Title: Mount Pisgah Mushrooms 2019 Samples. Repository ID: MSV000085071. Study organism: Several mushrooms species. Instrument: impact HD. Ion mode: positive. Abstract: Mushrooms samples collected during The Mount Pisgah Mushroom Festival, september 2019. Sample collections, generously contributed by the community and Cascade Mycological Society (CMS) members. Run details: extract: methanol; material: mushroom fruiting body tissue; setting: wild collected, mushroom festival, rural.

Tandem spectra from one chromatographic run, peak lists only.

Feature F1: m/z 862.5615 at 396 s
strong (>30%): 679.4922 803.4911 862.5613 680.4965
medium (5-30%): 661.4789 804.4884 146.9597 681.4971 184.0553 662.4836

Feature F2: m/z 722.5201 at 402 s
strong (>30%): 722.5198
weak (<5%): 482.3046 621.4811

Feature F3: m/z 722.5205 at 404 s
strong (>30%): 722.5201
weak (<5%): 719.4846 720.4907 621.4963 600.5032 622.4941 591.4022 599.5046 629.4752 120.9403

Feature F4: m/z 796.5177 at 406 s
strong (>30%): 184.0538 235.1539
medium (5-30%): 655.4930 794.5800 780.5566 185.0587 656.5070 207.9819 337.2301 677.4702

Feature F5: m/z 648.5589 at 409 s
strong (>30%): 328.3108 648.5593 310.3000
medium (5-30%): 329.3163 510.4889 364.2788 311.3017 511.4920
weak (<5%): 269.0798 298.2961

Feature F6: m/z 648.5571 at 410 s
strong (>30%): 328.3118 648.5562 310.3005
medium (5-30%): 329.3157 364.2776 311.3039 510.4809 645.4954 630.5527 298.2980

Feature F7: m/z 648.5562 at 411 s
strong (>30%): 328.3110 648.5582 310.2996
medium (5-30%): 329.3131 311.3042 364.2760 298.2995 645.4922 510.4830 646.4916

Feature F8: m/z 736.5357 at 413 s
strong (>30%): 736.5358
weak (<5%): 733.5435

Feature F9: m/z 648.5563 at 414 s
strong (>30%): 645.4935 328.3108 648.5570 310.2998 646.4973
medium (5-30%): 329.3143 364.2777 311.3019 298.2992
weak (<5%): 630.5453

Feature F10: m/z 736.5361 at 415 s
strong (>30%): 736.5356
weak (<5%): 496.3205

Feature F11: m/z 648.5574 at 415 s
strong (>30%): 648.5573 328.3110 310.3006
medium (5-30%): 329.3137 645.4904 311.3029 646.4854 364.2788
weak (<5%): 630.5504 510.4874

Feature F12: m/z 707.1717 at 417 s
strong (>30%): 707.1693
medium (5-30%): 705.5219 132.0817 611.4705 613.4832 276.2555 507.4046 274.2375 595.4522 135.0943

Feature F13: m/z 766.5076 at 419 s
strong (>30%): 625.4836 345.2341 626.4860 289.2060
medium (5-30%): 599.4631 627.4863 346.2368 306.2679 290.2092 327.2223

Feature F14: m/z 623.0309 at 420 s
strong (>30%): 623.0314 540.0035
medium (5-30%): 477.9848 558.0174 475.9896 393.9651 455.9850 541.0050 413.9704 415.9672

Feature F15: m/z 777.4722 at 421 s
strong (>30%): 661.4800 662.4835 759.4578 639.4984
medium (5-30%): 359.2510 760.4629 640.5004 303.2220 663.4846 120.9407

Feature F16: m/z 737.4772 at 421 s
strong (>30%): 303.2213 619.4698 639.4978 359.2502 475.2416
medium (5-30%): 620.4730 597.4865 717.4501 304.2238 640.5002

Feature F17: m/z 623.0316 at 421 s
strong (>30%): 623.0313 540.0033
medium (5-30%): 477.9844 558.0132 393.9635 475.9888 455.9831 413.9692 415.9669 541.0060

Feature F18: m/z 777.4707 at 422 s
strong (>30%): 661.4799 662.4863 639.4942 759.4609
medium (5-30%): 359.2481 303.2195 640.5033 760.4617 663.4874 184.0544

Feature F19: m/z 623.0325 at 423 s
strong (>30%): 623.0314 540.0054 477.9856
medium (5-30%): 558.0165 393.9642 475.9916 455.9852 415.9659 331.9454 413.9699

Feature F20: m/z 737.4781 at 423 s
strong (>30%): 303.2210 619.4719 639.4958 359.2504 475.2422 717.4500
medium (5-30%): 597.4888 620.4745 640.5019 737.4792

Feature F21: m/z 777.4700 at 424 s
strong (>30%): 661.4807 639.4966 662.4846 184.0537 759.4601
medium (5-30%): 276.2546 359.2502 303.2193 760.4641 640.4969

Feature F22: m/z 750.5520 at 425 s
strong (>30%): 750.5516
weak (<5%): 496.3222

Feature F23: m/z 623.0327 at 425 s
strong (>30%): 623.0331 540.0038 477.9840
medium (5-30%): 558.0152 393.9625 475.9907 455.9850 415.9676 413.9729 541.0046

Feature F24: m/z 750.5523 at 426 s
strong (>30%): 750.5518
weak (<5%): 496.3206

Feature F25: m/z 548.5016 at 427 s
strong (>30%): 276.2553 277.2601
medium (5-30%): 294.2697 272.2436 135.0929 350.2969 530.4861 247.2262 368.3091 259.2295

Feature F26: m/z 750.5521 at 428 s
strong (>30%): 750.5521
weak (<5%): 496.3213

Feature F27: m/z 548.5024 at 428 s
strong (>30%): 276.2557
medium (5-30%): 277.2614 294.2674 259.2273 272.2462 109.0748 264.2532 260.2312 121.0771
weak (<5%): 247.2292

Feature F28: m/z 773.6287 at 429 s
strong (>30%): 276.2568 530.4911
medium (5-30%): 548.5025 277.2596 184.0556 531.4943 272.2468 710.5590 549.5027 368.3090

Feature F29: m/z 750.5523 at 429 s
strong (>30%): 750.5515
weak (<5%): 496.3185

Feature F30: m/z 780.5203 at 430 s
strong (>30%): 639.4974 359.2505 640.5034
medium (5-30%): 303.2203 360.2542 661.4811 641.5059 175.1276 304.2255 306.2690

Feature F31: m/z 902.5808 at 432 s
strong (>30%): 599.5029 600.5057
medium (5-30%): 601.5085 220.0210 188.0736 263.2240 818.5358
weak (<5%): 304.0678

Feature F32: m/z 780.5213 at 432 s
strong (>30%): 639.4977 359.2490 640.5009 303.2210
medium (5-30%): 661.4822 360.2554 641.5116 175.1288 475.2378 304.2231

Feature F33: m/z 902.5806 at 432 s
strong (>30%): 599.5026 600.5078
medium (5-30%): 601.5104 220.0205 263.2236
weak (<5%): 188.0739 304.0671 818.5365 286.0573 866.5604

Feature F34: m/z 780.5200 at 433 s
strong (>30%): 639.4999 359.2507 640.5009 303.2198
medium (5-30%): 661.4805 641.5081 304.2240 759.6032 360.2563 337.2632

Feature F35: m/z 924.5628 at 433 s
strong (>30%): 326.0512 924.5605 290.0276
medium (5-30%): 719.4645 308.0397 206.0010 888.5399 621.4871 599.5028 327.0543

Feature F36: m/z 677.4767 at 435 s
strong (>30%): 677.4758
weak (<5%): 539.4661 675.4245 134.9438 675.5197 540.4681 674.5135 533.4513 321.2321

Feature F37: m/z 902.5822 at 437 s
strong (>30%): 599.5027 600.5078
medium (5-30%): 601.5106 220.0202
weak (<5%): 263.2249 304.0699 188.0722 818.5374

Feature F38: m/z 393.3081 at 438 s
strong (>30%): 268.1690 393.3076
medium (5-30%): 269.1748 253.1439 267.1624 183.0982 209.1161 199.0947 121.0772 224.1383

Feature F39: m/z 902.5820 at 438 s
strong (>30%): 599.5037 600.5063
medium (5-30%): 764.5680 601.5127 152.0501 220.0208 263.2222 765.5656 304.0628
weak (<5%): 188.0752

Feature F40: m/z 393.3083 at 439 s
strong (>30%): 268.1695 393.3090
medium (5-30%): 253.1441 269.1730 267.1593
weak (<5%): 224.1412 109.0756 183.1004 199.0943 227.1261

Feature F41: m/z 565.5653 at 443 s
strong (>30%): 310.2998 282.2672
medium (5-30%): 327.3273 299.2936 281.2831 283.2707 311.3033 309.3172 565.5652 328.3300

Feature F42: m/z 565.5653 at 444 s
strong (>30%): 310.2997 282.2668
medium (5-30%): 311.3037 299.2950 327.3269 309.3156 281.2815 283.2707 300.2970 565.5673

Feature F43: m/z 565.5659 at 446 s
strong (>30%): 282.2676 310.3004
medium (5-30%): 299.2959 327.3276 283.2694 281.2839 309.3151 311.3046 328.3329 565.5662

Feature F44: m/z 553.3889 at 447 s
strong (>30%): 276.2563 551.3553 313.1688 550.6293
medium (5-30%): 277.2601 262.2403 551.6292 259.2281 553.3875 258.2272

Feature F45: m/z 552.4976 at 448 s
strong (>30%): 550.6276 313.1694
medium (5-30%): 276.2542 262.2458 294.2671 123.0163 197.0645 79.0243 146.8893 184.8680

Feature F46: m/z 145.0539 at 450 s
strong (>30%): 128.0255
medium (5-30%): 145.0544 129.0236 62.8979 64.8958 121.9422 123.9388
weak (<5%): 77.0090

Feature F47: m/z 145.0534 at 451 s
strong (>30%): 128.0257 145.0529
medium (5-30%): 129.0254 62.8984 121.9414 101.0107

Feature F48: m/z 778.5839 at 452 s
strong (>30%): 778.5833
weak (<5%): 639.5012 496.3189 661.4749

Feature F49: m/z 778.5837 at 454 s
strong (>30%): 778.5837
weak (<5%): 496.3224

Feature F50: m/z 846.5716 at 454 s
strong (>30%): 778.5840 779.5860
medium (5-30%): 780.5851 276.2566
weak (<5%): 800.5539

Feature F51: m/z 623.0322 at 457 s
strong (>30%): 623.0324 540.0051 477.9865 558.0100
medium (5-30%): 475.9883 393.9602 455.9799 413.9714 331.9447 351.9499

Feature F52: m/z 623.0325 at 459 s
strong (>30%): 623.0319 540.0040 477.9865
medium (5-30%): 558.0141 393.9641 475.9912 455.9836 415.9649 331.9464 413.9735

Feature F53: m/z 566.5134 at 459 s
strong (>30%): 276.2557
medium (5-30%): 310.2993 277.2620 282.2691 294.2698 272.2451 259.2276 530.4926 96.0534
weak (<5%): 284.2779

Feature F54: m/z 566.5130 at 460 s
strong (>30%): 276.2562
medium (5-30%): 277.2599 272.2455 259.2292 310.2994 282.2678 294.2689 368.3066 338.2931
weak (<5%): 96.0541

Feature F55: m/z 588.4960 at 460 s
strong (>30%): 588.4944
weak (<5%): 259.2272 558.0102 184.9607 109.0731 242.8344 176.0450 123.0168

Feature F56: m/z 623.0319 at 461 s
strong (>30%): 623.0327 540.0042 477.9861
medium (5-30%): 558.0139 393.9624 455.9823 475.9906 413.9685 415.9682 541.0051

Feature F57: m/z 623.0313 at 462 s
strong (>30%): 623.0306 540.0026
medium (5-30%): 477.9839 558.0157 393.9634 455.9829 475.9877 413.9700 415.9663 331.9438

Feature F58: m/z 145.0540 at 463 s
strong (>30%): 128.0258
medium (5-30%): 145.0536 129.0204 121.9416 62.8974 64.8970 85.0106 101.0131
weak (<5%): 133.9370

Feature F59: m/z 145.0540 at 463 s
strong (>30%): 128.0257
medium (5-30%): 121.9426 62.8987 145.0549 129.0241 64.8943 131.9348
weak (<5%): 83.9079

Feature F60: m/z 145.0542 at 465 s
strong (>30%): 128.0259
medium (5-30%): 145.0536 129.0236 121.9417 62.8975 131.9415 101.0138
weak (<5%): 64.8961 103.9302 123.9401

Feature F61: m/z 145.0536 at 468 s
strong (>30%): 128.0263
medium (5-30%): 129.0266 145.0538 121.9425 62.8982 130.0155 64.8953 101.0099
weak (<5%): 116.9486

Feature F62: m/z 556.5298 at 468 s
strong (>30%): 264.2557 282.2665
medium (5-30%): 265.2596 538.5179 300.2805 252.2520 283.2723 318.2917 256.2529 162.0295

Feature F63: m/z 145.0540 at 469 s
strong (>30%): 128.0255
medium (5-30%): 129.0238 145.0542 62.8994 121.9409 123.9384
weak (<5%): 100.0889

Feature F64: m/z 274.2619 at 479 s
strong (>30%): 274.2617
medium (5-30%): 256.2519 88.0480 86.0695 91.0270 254.2322 202.0609 230.1188
weak (<5%): 233.1166 218.0924

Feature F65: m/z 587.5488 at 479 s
strong (>30%): 587.5494
medium (5-30%): 348.2394 585.5094
weak (<5%): 134.9847 176.0480 295.1086 184.9579 585.4205 123.9770

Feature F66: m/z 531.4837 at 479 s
strong (>30%): 531.4824
medium (5-30%): 184.9614 529.4092 529.3714 162.0287
weak (<5%): 318.7803 90.9484 158.9436 529.2104 336.8003

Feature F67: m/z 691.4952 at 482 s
strong (>30%): 691.4923
medium (5-30%): 622.5355 623.5447 689.5152
weak (<5%): 644.5233 176.0433 625.4831 571.4633 624.5647 341.1960

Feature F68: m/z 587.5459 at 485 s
strong (>30%): 587.5485
weak (<5%): 184.9604 133.9960 176.0487 190.8855 184.8713 162.0303 176.0139

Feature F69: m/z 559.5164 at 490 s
strong (>30%): 559.5165
medium (5-30%): 557.4385 557.3680 162.0310 557.4948 184.9609 176.0468 242.9233 346.9582
weak (<5%): 226.9312

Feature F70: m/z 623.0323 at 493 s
strong (>30%): 623.0326 540.0064 477.9855
medium (5-30%): 558.0134 413.9715 393.9626 415.9652 475.9919 331.9490 455.9856

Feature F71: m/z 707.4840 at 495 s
strong (>30%): 639.4966 640.5005
medium (5-30%): 551.3249 641.5067
weak (<5%): 705.5118 707.4911 495.2648 607.3875

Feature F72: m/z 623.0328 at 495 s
strong (>30%): 540.0052 623.0316 477.9862
medium (5-30%): 558.0193 455.9828 475.9897 541.0092 413.9702 351.9490 331.9451

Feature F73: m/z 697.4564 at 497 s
strong (>30%): 639.4969 640.4987
medium (5-30%): 80.9182 641.5087 694.4710 437.1870 697.4471 133.9963 162.0293 123.0173

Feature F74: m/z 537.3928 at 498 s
strong (>30%): 537.3917
medium (5-30%): 282.2672 176.0478 184.9613 318.7838 370.2025 381.7911 133.9917 283.2733 139.0517

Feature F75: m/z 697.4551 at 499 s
strong (>30%): 639.4969 640.4994
medium (5-30%): 80.9186 641.4973 359.2422 559.4649
weak (<5%): 361.2320

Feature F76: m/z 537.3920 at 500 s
strong (>30%): 537.3926
medium (5-30%): 282.2661
weak (<5%): 176.0460 381.7932 535.3109 426.7948 283.2643 251.1136 471.7864 184.8696

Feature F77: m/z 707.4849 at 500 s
strong (>30%): 639.4958 640.4992
medium (5-30%): 641.5041 551.3298 663.4540 607.3893 495.2679
weak (<5%): 337.2607 705.5986 359.2498

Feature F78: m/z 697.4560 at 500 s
strong (>30%): 639.4965 640.5004
medium (5-30%): 80.9185 82.9158 641.4982
weak (<5%): 337.2636 303.2295 694.4731

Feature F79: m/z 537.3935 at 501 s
strong (>30%): 537.3922
medium (5-30%): 282.2665
weak (<5%): 535.3141 499.2750 133.9949 123.0184 184.9716 176.0438 311.2916 284.2894

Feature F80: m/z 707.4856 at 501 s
strong (>30%): 639.4951 640.5020
medium (5-30%): 705.5999 551.3244 607.3922 495.2618 663.4542 664.4570 641.5088 552.3313

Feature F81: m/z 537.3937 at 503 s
strong (>30%): 537.3940
medium (5-30%): 184.9611 282.2646 176.0467 133.9950 283.2702 284.2825 123.0171
weak (<5%): 132.9637 341.1977

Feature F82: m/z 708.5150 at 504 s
strong (>30%): 607.3928 551.3289 663.4549 495.2611 552.3254 608.3972 664.4581 496.2677
medium (5-30%): 433.1719 705.6030

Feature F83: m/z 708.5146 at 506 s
strong (>30%): 607.3930 551.3271 495.2635 663.4554 664.4597 608.3956 552.3324
medium (5-30%): 496.2651 439.1978 553.3358

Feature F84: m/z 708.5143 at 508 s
strong (>30%): 551.3271 607.3901 495.2645 663.4531 608.3940 552.3321 664.4577 496.2665
medium (5-30%): 439.1991 665.4686

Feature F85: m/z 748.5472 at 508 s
strong (>30%): 86.0681
medium (5-30%): 607.3875 163.9890 88.0823 120.9431 585.4836 685.4341 663.4499 495.2580 608.3969

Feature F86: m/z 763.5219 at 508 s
strong (>30%): 101.0444
medium (5-30%): 627.5040 291.2198 102.0457 176.0475 184.9628 193.0685
weak (<5%): 226.9308 252.9529 761.5792

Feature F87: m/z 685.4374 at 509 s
strong (>30%): 685.4368
weak (<5%): 683.4348

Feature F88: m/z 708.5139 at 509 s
strong (>30%): 607.3897 551.3267 495.2627 663.4548 608.3952 552.3304 664.4566
medium (5-30%): 496.2667 439.1980 553.3326

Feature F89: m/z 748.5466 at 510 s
strong (>30%): 86.0682
medium (5-30%): 607.3934 663.4606 685.4360 551.3241 163.9860 608.3920 184.9595 495.2634 607.4739

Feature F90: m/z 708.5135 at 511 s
strong (>30%): 551.3270 607.3904 495.2630 663.4537 608.3936 664.4572 552.3302
medium (5-30%): 496.2670 439.1978 609.3967

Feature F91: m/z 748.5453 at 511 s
strong (>30%): 86.0682
medium (5-30%): 607.3914 551.3246 663.4514 685.4382 495.2603 686.4420 608.3969 664.4486 607.4637

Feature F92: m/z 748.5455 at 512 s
strong (>30%): 86.0683
medium (5-30%): 663.4548 551.3271 607.3854 495.2638 163.9863 295.9968 685.4344
weak (<5%): 88.0837 607.4640

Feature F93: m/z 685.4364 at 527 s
strong (>30%): 685.4370 615.4955 683.4341 616.4980
medium (5-30%): 176.0457 559.4448
weak (<5%): 184.9629 133.9968 560.4374 617.5074

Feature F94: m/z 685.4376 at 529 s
strong (>30%): 685.4364 615.4971 683.4352 616.4998
medium (5-30%): 617.5067
weak (<5%): 133.9965 184.9598 176.0492 683.6331 90.9480

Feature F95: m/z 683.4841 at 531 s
strong (>30%): 615.4943 616.4999
medium (5-30%): 617.5044
weak (<5%): 680.5046 681.4496 681.2693

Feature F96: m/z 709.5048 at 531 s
strong (>30%): 641.5121 642.5136 495.2596
medium (5-30%): 663.4565 551.3310 607.3943 608.3956 643.5187 664.4582 439.1976

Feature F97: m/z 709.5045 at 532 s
strong (>30%): 641.5117 642.5135
medium (5-30%): 607.3921 551.3252 495.2606 608.3956 663.4599 707.4666 643.5148 176.0488

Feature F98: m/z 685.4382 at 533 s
strong (>30%): 685.4371 683.4404
medium (5-30%): 615.4965 176.0462 616.4945
weak (<5%): 683.3517 585.4767 313.2608 571.4695 133.9922

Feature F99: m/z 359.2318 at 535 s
strong (>30%): 359.2332
medium (5-30%): 158.9454 184.9581 162.0305 90.9496 176.0448 105.0435

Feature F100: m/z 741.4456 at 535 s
strong (>30%): 741.4465 461.2004
medium (5-30%): 739.4314 462.2020 142.9267 459.1841
weak (<5%): 124.9142 305.2354 184.9609 641.5170
